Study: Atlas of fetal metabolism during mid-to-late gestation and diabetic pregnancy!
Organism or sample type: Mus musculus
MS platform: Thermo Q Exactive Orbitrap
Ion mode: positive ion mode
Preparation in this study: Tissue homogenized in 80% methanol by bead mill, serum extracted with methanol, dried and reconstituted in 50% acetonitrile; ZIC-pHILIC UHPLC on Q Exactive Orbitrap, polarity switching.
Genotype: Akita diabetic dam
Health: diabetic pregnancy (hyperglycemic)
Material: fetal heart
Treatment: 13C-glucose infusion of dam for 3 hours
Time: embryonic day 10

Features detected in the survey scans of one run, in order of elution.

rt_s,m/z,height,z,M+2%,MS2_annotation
280,133.1054,1.5e6,1,-,
280,162.0762,4.6e5,1,-,
283,132.1021,2.1e7,1,-,
283,86.0971,7.4e5,1,-,
283,239.1061,4.6e5,1,-,
283,204.1154,2.7e5,-,-,
283,204.1543,2.6e5,1,-,
286,146.0812,8.5e5,1,-,
286,219.0976,6.3e5,1,3,C8H15N2O5+
286,118.0717,5.3e5,1,-,
286,118.1201,3.6e5,-,-,
286,343.1896,2.7e5,1,-,
289,130.0501,6.1e5,-,-,
289,118.0521,3.9e5,-,-,
289,118.0910,3.5e5,-,-,
289,118.0901,3.3e5,-,-,
293,118.0866,5.8e7,1,-,
293,119.0899,3.2e6,1,-,
293,112.0510,5.6e5,1,-,
293,137.0459,3.8e5,1,-,
296,248.1493,6.2e6,1,1,CAR 4:0;O; C11H21NO5 [M+H]+
296,171.1129,1.2e6,-,-,C8H15N2O2+
296,118.1005,5.4e5,1,-,
296,118.0831,3.5e5,-,-,
299,150.0584,1.1e7,1,4,Methionine; C5H11NO2S [M+H]+
299,133.0319,7.9e5,1,4,
299,234.0771,6.7e5,1,-,
299,118.0731,5.4e5,-,-,
299,190.1075,3.7e5,1,-,
299,189.0871,2.5e5,1,-,
305,141.0295,3.1e5,-,-,
305,118.1211,2.6e5,-,-,
308,134.1177,1.8e7,1,-,Diisopropanolamine; C6H15NO2 [M+H]+
308,205.0973,2.4e6,1,-,C11H13N2O2+
308,135.1210,1.1e6,1,-,
308,188.0708,8.5e5,-,-,
308,116.1075,4.0e5,1,-,
315,138.0551,7.9e5,1,28,
315,148.0605,5.9e5,1,10,
315,132.0658,3.2e5,-,-,
318,350.1032,1.5e6,1,5,
318,114.0554,3.0e5,-,-,
321,139.0503,3.6e6,1,1,
321,332.1468,1.3e6,1,-,
321,405.1422,8.6e5,1,-,
321,434.1220,7.0e5,1,5,
324,401.0972,6.6e6,1,3,C10H27O12P2+
324,304.1155,2.1e6,1,2,
324,223.0342,1.8e6,1,1,
324,218.0789,1.5e6,1,-,
324,371.1577,3.8e5,1,-,
324,231.0976,3.2e5,1,-,
324,409.0830,3.1e5,-,-,
324,239.0081,3.0e5,-,-,
324,258.1197,2.8e5,1,-,
327,201.0523,2.7e7,1,1,
327,423.0791,3.2e6,1,3,
327,166.1075,2.2e6,1,-,
327,104.0711,1.1e6,-,-,C4H10NO2+
327,279.0296,4.0e5,-,-,
327,623.1247,2.6e5,1,-,
330,212.0951,2.2e7,1,4,C7H18NO4S+
330,148.0969,6.6e5,1,-,
333,318.1312,1.3e7,1,2,
333,526.1622,2.6e5,1,-,
336,330.1311,5.9e5,1,-,
336,72.0815,5.3e5,1,-,
336,329.1739,4.7e5,1,-,
336,194.0847,3.6e5,1,-,
336,396.1086,3.0e5,1,-,
339,130.0865,1.2e6,1,-,C6H12NO2+
339,210.0432,2.7e5,1,-,
339,206.1388,2.6e5,-,-,
342,378.1328,5.5e5,1,-,
342,152.0568,3.4e5,1,-,
346,116.0710,5.0e7,1,-,
346,316.1155,3.2e6,1,-,
349,70.0659,6.2e5,1,-,
352,117.0742,8.3e6,1,-,
352,116.0559,9.8e5,-,-,
355,327.1582,2.2e6,1,4,
355,116.0672,1.3e6,1,-,
355,116.0851,1.3e6,1,-,
355,116.0665,1.1e6,1,-,
355,116.0382,9.1e5,1,-,
355,116.0747,6.2e5,-,-,
355,116.1051,5.9e5,1,-,
355,162.1119,3.8e5,-,-,
355,122.0809,3.5e5,-,-,
355,116.0623,2.9e5,-,-,
355,160.0969,2.7e5,-,-,C7H14NO3+
358,116.0709,1.4e8,1,-,
358,231.1339,2.3e6,1,1,C10H19N2O4+
358,170.0924,1.2e6,1,-,C7H12N3O2+
358,117.0680,5.3e5,-,-,
358,192.1594,4.5e5,1,-,
362,116.0568,1.2e6,1,-,
362,116.0374,9.6e5,1,-,
362,116.0795,2.5e5,-,-,
365,116.0883,4.6e5,-,-,
